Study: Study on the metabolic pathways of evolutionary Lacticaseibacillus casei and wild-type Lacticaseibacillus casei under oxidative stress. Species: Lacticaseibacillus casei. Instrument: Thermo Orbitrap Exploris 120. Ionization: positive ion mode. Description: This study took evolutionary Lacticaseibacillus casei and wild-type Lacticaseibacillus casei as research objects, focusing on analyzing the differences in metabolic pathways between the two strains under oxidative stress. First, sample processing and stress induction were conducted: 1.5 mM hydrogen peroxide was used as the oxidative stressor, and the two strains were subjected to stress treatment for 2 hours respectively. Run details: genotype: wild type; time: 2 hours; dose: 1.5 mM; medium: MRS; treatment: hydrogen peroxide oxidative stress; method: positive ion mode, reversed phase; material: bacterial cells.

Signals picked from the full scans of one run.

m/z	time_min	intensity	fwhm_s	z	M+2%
176.092	1.09	3.7e6	2	-	-
422.214	1.09	3.2e6	2	-	-
286.151	1.09	3.1e6	2	-	-
258.145	1.09	2.4e6	3	-	-
99.512	1.09	2.3e6	6	-	-
230.103	1.09	2.2e6	2	-	-
242.186	1.09	2.2e6	2	-	-
259.093	1.09	1.3e7	2	1	-
318.166	1.09	9.9e6	2	1	-
327.166	1.09	4.6e6	2	-	-
279.137	1.09	4.4e6	2	-	-
320.182	1.09	3.9e6	2	-	-
542.257	1.09	3.5e6	3	1	-
317.219	1.09	2.7e6	2	-	-
270.193	1.09	2.3e6	2	-	-
351.176	1.09	2.2e6	2	-	-
378.081	1.09	2.2e6	3	-	-
387.184	1.09	2.1e6	2	-	-
299.172	1.10	7.5e6	2	2	-
428.262	1.10	6.9e6	3	1	-
334.678	1.10	5.8e6	2	2	-
348.177	1.10	4.9e6	2	-	-
289.151	1.10	4.8e6	2	-	-
388.208	1.10	4.5e6	2	-	-
329.194	1.10	3.9e6	2	-	-
329.182	1.10	3.6e6	1	-	-
646.268	1.10	3.0e6	2	1	-
175.087	1.10	3.0e6	2	-	-
381.187	1.10	2.6e6	4	-	-
186.956	1.10	2.5e6	6	-	-
228.116	1.10	2.1e6	2	-	-
187.624	1.10	2.0e6	5	-	-
577.247	1.10	1.2e7	2	1	7
290.171	1.10	9.2e6	1	1	-
364.066	1.10	8.6e6	3	1	-
402.199	1.10	8.5e6	3	1	-
107.599	1.10	6.6e6	1	-	-
209.128	1.10	6.5e6	3	1	-
202.623	1.10	5.4e6	3	2	-
171.077	1.10	4.4e6	2	-	-
270.156	1.10	4.1e6	2	-	-
388.183	1.10	3.4e6	2	-	-
181.126	1.10	3.3e6	2	-	-
130.602	1.10	3.3e6	1	-	-
376.171	1.10	2.3e6	2	-	-
345.213	1.10	2.3e6	2	-	-
418.194	1.10	2.1e6	1	-	-
243.098	1.11	1.2e7	2	1	-
357.177	1.11	5.7e6	2	1	-
422.250	1.11	5.6e6	5	1	-
225.087	1.11	2.3e6	2	-	-
311.124	1.11	5.4e6	2	-	-
276.155	1.12	1.0e7	5	1	-
414.199	1.12	8.2e6	3	1	-
374.192	1.12	2.4e6	2	-	-
494.236	1.12	2.4e6	2	-	-
152.057	1.12	1.3e7	2	-	-
72.081	1.12	3.8e6	4	-	-
435.219	1.12	2.0e6	3	-	-
567.191	1.12	2.0e6	1	-	-
129.102	1.13	9.3e6	3	-	-
209.637	1.13	3.7e6	3	-	-
143.081	1.13	3.1e6	3	-	-
138.091	1.13	1.5e7	2	1	-
400.183	1.13	7.6e6	2	1	-
552.180	1.13	7.3e6	1	1	-
641.337	1.13	6.9e6	2	1	-
443.189	1.13	5.0e6	2	1	-
355.198	1.13	3.3e6	2	-	-
418.266	1.13	2.1e6	2	-	-
272.161	1.13	6.3e6	3	1	-
406.172	1.13	5.8e6	2	1	-
248.137	1.13	5.7e6	2	2	-
434.718	1.13	4.3e6	3	-	-
495.266	1.13	3.3e6	2	1	-
561.252	1.13	3.0e6	3	-	-
389.202	1.13	2.8e6	2	-	-
450.712	1.13	2.1e6	3	-	-
406.207	1.14	8.4e6	3	2	-
215.103	1.14	2.6e6	3	-	-
544.237	1.14	2.1e6	4	-	-
337.161	1.14	3.5e6	4	-	-
213.980	1.14	2.5e6	3	-	-
359.171	1.15	4.3e6	2	2	-
320.182	1.15	4.2e6	2	-	-
201.627	1.15	2.3e6	2	-	-
89.507	1.15	1.5e7	2	-	-
347.193	1.15	7.8e6	2	1	-
321.185	1.15	4.2e6	2	2	-
157.097	1.16	5.4e6	4	-	-
288.203	1.16	5.2e6	2	1	-
317.182	1.16	5.1e6	2	1	-
132.066	1.16	4.3e6	2	-	-
562.235	1.16	2.8e6	2	-	-
74.060	1.16	2.5e6	3	-	-
183.610	1.16	2.3e6	3	-	-
201.087	1.16	1.2e7	2	1	-
264.661	1.16	9.3e6	2	2	-
290.171	1.16	5.5e6	2	-	-
219.111	1.16	5.3e6	2	2	-
607.774	1.16	4.5e6	3	2	-
286.151	1.16	4.1e6	2	1	-
237.135	1.16	3.7e6	2	-	-
364.162	1.16	3.5e6	2	1	-
111.020	1.16	3.2e6	2	-	-
392.204	1.16	3.2e6	2	2	-
228.116	1.16	2.9e6	2	-	-
183.085	1.16	2.7e6	3	-	-
98.984	1.16	2.4e6	3	-	-
687.295	1.16	2.3e6	4	1	-
99.512	1.16	2.2e6	2	-	-
401.196	1.16	2.0e6	2	-	-
239.103	1.17	1.5e7	2	1	-
260.161	1.17	1.3e7	2	1	-
159.113	1.17	9.5e6	1	2	-
110.020	1.17	8.2e6	2	-	-
317.218	1.17	3.7e6	2	-	-
361.172	1.17	3.0e6	2	-	-
188.116	1.17	3.0e6	2	-	-
456.208	1.17	2.9e6	6	-	-
258.134	1.17	2.8e6	3	1	-
408.235	1.17	2.7e6	2	-	-
253.119	1.17	2.5e6	2	-	-
266.124	1.17	2.3e6	2	-	-
230.139	1.17	2.1e6	4	-	-
166.121	1.17	2.0e6	2	-	-
230.114	1.17	9.1e6	3	-	-
332.182	1.18	4.5e6	2	-	-
682.363	1.18	2.1e6	4	1	-
528.314	1.18	3.8e6	3	-	-
343.198	1.19	4.3e6	2	1	-
447.203	1.19	2.9e6	2	-	-
578.297	1.19	2.7e6	2	-	-
448.210	1.20	3.8e6	2	-	-
190.107	1.20	3.7e6	3	-	-
232.027	1.20	2.8e6	3	-	-
374.690	1.20	2.3e6	4	-	-
292.166	1.20	5.1e6	3	1	-
348.177	1.21	3.0e6	3	-	-
312.121	1.21	3.2e6	3	-	-
204.087	1.21	2.1e6	3	-	-
487.251	1.22	4.2e6	3	1	-
314.159	1.22	2.5e6	2	-	-
170.603	1.22	2.1e6	3	-	-
301.130	1.22	3.7e6	3	-	-
389.203	1.22	3.2e6	3	1	-
416.214	1.22	2.0e6	4	-	-
110.020	1.23	4.9e6	2	-	-
228.171	1.23	1.0e7	3	1	-
199.108	1.23	6.1e6	3	-	-
342.177	1.24	3.6e6	3	2	-
100.076	1.24	1.4e7	5	-	-
361.172	1.24	9.0e6	3	1	-
306.166	1.24	3.8e6	3	-	-
232.129	1.25	7.5e6	3	-	-
233.113	1.25	5.5e6	3	1	-
333.177	1.25	2.7e6	5	-	-
205.118	1.25	4.7e6	3	1	-
111.020	1.25	3.7e6	5	-	-
127.050	1.25	2.7e6	3	-	-
237.087	1.26	1.5e7	3	1	-
250.153	1.26	3.6e6	3	-	-
320.146	1.26	2.7e6	3	-	-
81.521	1.26	2.3e6	7	-	-
236.642	1.26	2.0e6	3	2	-
230.114	1.26	1.4e7	3	1	3
219.134	1.26	2.5e6	4	-	-
90.008	1.26	1.9e6	3	-	-
313.175	1.27	1.2e7	4	2	-
110.020	1.27	1.0e7	3	-	-
98.984	1.27	2.6e6	18	-	-
290.171	1.27	5.9e6	3	1	-
347.193	1.28	3.0e6	3	1	-
383.204	1.29	5.2e6	3	-	-
146.081	1.29	3.9e6	3	-	-
173.129	1.29	3.0e6	3	2	-
348.177	1.29	2.5e6	3	-	-
88.076	1.29	4.2e6	7	-	-
573.252	1.30	4.2e6	5	1	7
345.250	1.30	3.9e6	3	1	-
262.140	1.30	2.7e6	4	-	-
212.103	1.30	9.5e6	5	-	-
264.144	1.30	3.1e6	5	-	-
222.644	1.30	2.3e6	4	-	-
296.033	1.31	1.0e7	3	1	-
423.196	1.31	2.9e6	4	1	-
300.004	1.31	2.8e6	4	1	-
487.215	1.31	2.6e6	4	1	-
320.182	1.31	2.6e6	3	1	-
255.006	1.31	2.5e6	3	1	-
187.108	1.31	2.5e6	4	-	-
246.145	1.31	6.7e6	4	1	-
246.206	1.31	5.9e6	4	1	-
542.257	1.31	2.6e6	7	1	-
274.176	1.32	9.8e6	3	1	-
473.715	1.33	7.1e6	5	2	-
303.167	1.33	1.2e7	3	1	2
332.182	1.33	8.3e6	3	1	17
260.161	1.33	3.4e6	4	1	-
331.198	1.33	3.2e6	3	1	-
371.156	1.33	2.3e6	5	-	-
276.155	1.34	7.1e6	6	-	-
485.236	1.34	4.2e6	7	1	-
568.273	1.34	4.1e6	8	1	-
341.182	1.34	2.0e6	4	1	-
558.252	1.34	3.6e6	5	1	-
175.087	1.35	2.3e6	3	-	-
190.107	1.35	1.2e7	4	1	-
318.166	1.35	4.4e6	4	-	-
430.197	1.35	3.6e6	7	2	-
282.191	1.35	2.7e6	3	-	-
98.512	1.36	1.4e7	10	-	-
151.097	1.36	8.8e6	3	1	-
90.507	1.36	4.0e6	49	-	-
173.078	1.36	3.6e6	3	-	-
196.154	1.36	2.6e6	3	-	-
199.108	1.36	2.2e6	4	-	-
168.123	1.36	2.0e6	3	-	-
111.020	1.36	4.0e6	4	-	-
284.640	1.37	2.7e6	6	2	-
371.240	1.37	2.3e6	4	1	-
361.172	1.38	3.3e6	4	1	-
427.709	1.39	8.9e6	9	2	-
306.166	1.39	5.7e6	4	1	-
195.123	1.39	3.7e6	3	2	-
317.219	1.39	2.5e6	3	1	-
214.119	1.39	2.3e6	3	1	-
389.240	1.39	1.9e6	3	1	-
357.213	1.40	5.0e6	3	1	-
173.116	1.41	2.0e6	4	-	-
320.172	1.41	5.0e6	3	-	-
385.196	1.43	1.2e7	7	2	-
203.139	1.43	4.5e6	4	1	-
144.066	1.44	2.2e6	5	-	-
187.144	1.44	2.9e6	4	2	-
228.171	1.44	2.1e6	4	1	-
304.151	1.45	6.1e6	3	1	-
297.102	1.45	1.1e7	5	1	4
436.690	1.46	2.3e6	8	-	-
440.226	1.46	5.8e6	7	-	-
365.192	1.46	2.6e6	4	1	-
110.020	1.47	1.0e7	46	-	-
111.020	1.47	4.1e6	41	-	-
423.197	1.47	2.7e6	4	1	-
600.263	1.47	2.5e6	9	-	-
269.113	1.48	2.9e6	3	1	-
233.113	1.49	2.3e6	3	-	-
543.241	1.50	7.3e6	9	1	-
195.076	1.50	2.9e6	4	1	-
213.087	1.50	9.9e6	4	1	-
587.261	1.50	5.7e6	8	-	-
98.512	1.51	1.4e7	9	-	-
272.124	1.51	4.2e6	7	2	-
630.273	1.51	2.8e6	8	-	-
99.512	1.51	2.7e6	50	-	-
189.123	1.51	1.3e7	3	1	-
290.135	1.51	1.0e7	4	1	-
313.648	1.53	4.1e6	5	2	-
473.236	1.53	8.1e6	4	1	4
245.096	1.53	4.6e6	4	1	-
276.156	1.53	3.5e6	4	1	-
351.176	1.53	2.8e6	4	1	-
588.264	1.54	4.2e6	11	-	-
296.124	1.54	3.0e6	4	1	-
263.173	1.54	2.3e6	17	-	-
337.161	1.55	2.0e6	3	1	-
246.206	1.55	4.6e6	5	1	-
335.643	1.56	3.2e6	4	2	-
359.193	1.57	2.1e6	10	-	-
199.988	1.57	2.0e6	51	-	-
278.664	1.58	1.5e7	7	2	-
214.119	1.58	2.1e6	4	2	-
375.188	1.58	3.4e6	4	1	-
294.181	1.58	2.1e6	3	1	-
345.214	1.60	4.5e6	4	1	-
412.717	1.60	2.0e6	11	-	-
346.198	1.61	4.3e6	4	1	-
253.118	1.61	4.6e6	3	1	-
219.615	1.61	2.0e6	6	2	-
144.048	1.63	2.5e6	3	-	-
443.225	1.64	3.5e6	6	1	-
256.177	1.65	8.9e6	4	1	-
317.182	1.65	4.5e6	4	1	-
98.512	1.65	1.5e7	14	-	-
158.961	1.65	9.9e6	50	-	-
113.964	1.65	3.2e6	25	-	-
141.959	1.66	6.6e6	36	-	-
334.161	1.66	3.6e6	4	-	-
186.956	1.66	5.3e6	50	-	-
400.219	1.66	3.0e6	6	1	-
226.119	1.67	2.2e6	4	1	-
304.151	1.68	4.8e6	6	1	-
430.230	1.68	2.6e6	5	1	-
631.276	1.70	2.2e6	9	-	-
182.081	1.70	8.6e6	3	1	-
401.688	1.70	3.5e6	6	2	-
531.242	1.72	1.1e7	5	1	5
283.129	1.72	4.7e6	4	1	5
318.166	1.72	2.1e6	10	-	-
335.643	1.72	2.0e6	4	2	-
294.145	1.73	4.4e6	3	1	-
260.161	1.73	2.6e6	3	1	-
99.044	1.74	4.4e6	4	-	-
212.001	1.74	2.6e6	4	-	-
385.220	1.76	2.1e6	4	1	-
132.102	1.77	1.4e7	2	-	-
276.156	1.77	3.9e6	3	1	-
256.177	1.78	2.4e6	4	-	-
351.176	1.78	2.3e6	5	1	-
98.512	1.79	1.4e7	2	-	-
297.108	1.79	2.4e6	3	-	-
485.236	1.80	5.2e6	15	1	-
343.198	1.80	3.9e6	4	1	-
254.648	1.80	3.1e6	4	2	-
247.129	1.81	7.4e6	3	1	-
157.097	1.83	4.5e6	4	1	-
298.115	1.83	2.1e6	4	1	-
267.134	1.83	2.1e6	3	1	-
113.964	1.84	3.2e6	20	-	-
318.203	1.85	2.4e6	3	1	-
98.512	1.85	1.5e7	15	-	-
141.959	1.86	6.5e6	9	-	-
480.225	1.87	6.0e6	14	2	-
347.193	1.88	9.1e6	4	1	-
276.156	1.89	4.5e6	3	1	-
199.108	1.89	4.8e6	6	1	-
416.196	1.90	3.2e6	9	2	-
238.124	1.91	2.1e6	4	2	-
86.096	1.92	3.7e6	1	-	-
281.113	1.92	2.7e6	3	-	-
345.225	1.92	2.6e6	3	1	-
329.182	1.93	4.7e6	8	-	-
290.171	1.94	5.3e6	4	1	-
90.008	1.94	2.7e6	46	-	-
209.126	1.95	2.4e6	3	2	-
260.161	1.95	8.7e6	3	1	-
253.130	1.95	5.3e6	13	-	-
182.985	1.96	7.5e6	89	-	-
86.096	1.96	3.8e6	8	-	-
366.214	1.96	4.3e6	12	1	-
610.284	1.96	2.2e6	27	-	-
348.177	1.96	3.4e6	3	1	-
199.113	1.96	2.4e6	3	-	-
282.120	1.97	2.5e6	4	1	-
304.151	1.97	2.2e6	3	-	-
499.252	1.98	2.9e6	6	1	-
187.144	1.98	1.9e6	4	-	-
209.092	2.00	2.6e6	3	1	-
88.509	2.00	2.7e6	45	-	-
318.166	2.02	4.3e6	4	-	-
359.229	2.02	4.0e6	3	1	-
288.192	2.02	9.3e6	3	1	-
77.999	2.02	2.1e6	43	-	-
141.959	2.03	6.8e6	11	-	-
246.145	2.03	7.2e6	3	1	-
568.273	2.03	2.4e6	9	-	-
334.161	2.04	2.8e6	3	1	-
332.182	2.04	6.8e6	3	1	-
320.182	2.05	7.5e6	3	1	-
318.202	2.05	3.9e6	6	1	-
362.192	2.05	2.9e6	3	1	-
322.174	2.05	2.1e6	3	2	-
310.129	2.05	1.2e7	5	1	-
376.102	2.05	3.7e6	5	1	-
390.187	2.06	4.8e6	2	1	19
410.174	2.07	1.5e7	4	1	-
149.060	2.07	1.0e7	4	1	-
266.011	2.07	4.2e6	4	1	11
107.049	2.07	4.0e6	4	-	-
219.134	2.07	3.5e6	2	-	-
290.171	2.07	3.1e6	4	-	-
331.165	2.07	2.3e6	3	1	-
549.156	2.07	2.7e6	4	-	-
550.163	2.07	2.5e6	3	1	37
103.054	2.08	1.0e7	4	1	-
167.084	2.08	4.9e6	4	-	-
556.273	2.08	2.5e6	7	-	-
714.235	2.08	2.2e6	3	1	-
131.049	2.08	8.1e6	4	1	-
511.251	2.08	5.3e6	11	-	-
132.102	2.08	5.0e6	1	-	-
167.083	2.08	4.8e6	5	-	-
181.097	2.08	4.6e6	4	-	-
471.238	2.08	2.5e6	4	-	-
118.086	2.09	7.5e6	2	-	-
110.020	2.09	6.6e6	3	-	-
168.090	2.09	6.3e6	4	-	-
431.225	2.10	1.5e7	3	1	-
276.156	2.10	2.8e6	3	-	-
227.102	2.12	2.5e6	5	1	-
473.235	2.12	3.0e6	8	-	-
304.187	2.12	2.5e6	7	-	-
310.049	2.12	2.1e6	4	-	-
272.160	2.12	1.4e7	12	1	-
98.512	2.13	1.3e7	2	-	-
132.102	2.13	5.7e6	19	-	-
348.177	2.13	3.1e6	5	-	-
90.507	2.13	2.4e6	2	-	-
121.084	2.13	5.7e6	2	-	-
318.166	2.15	4.7e6	5	1	-
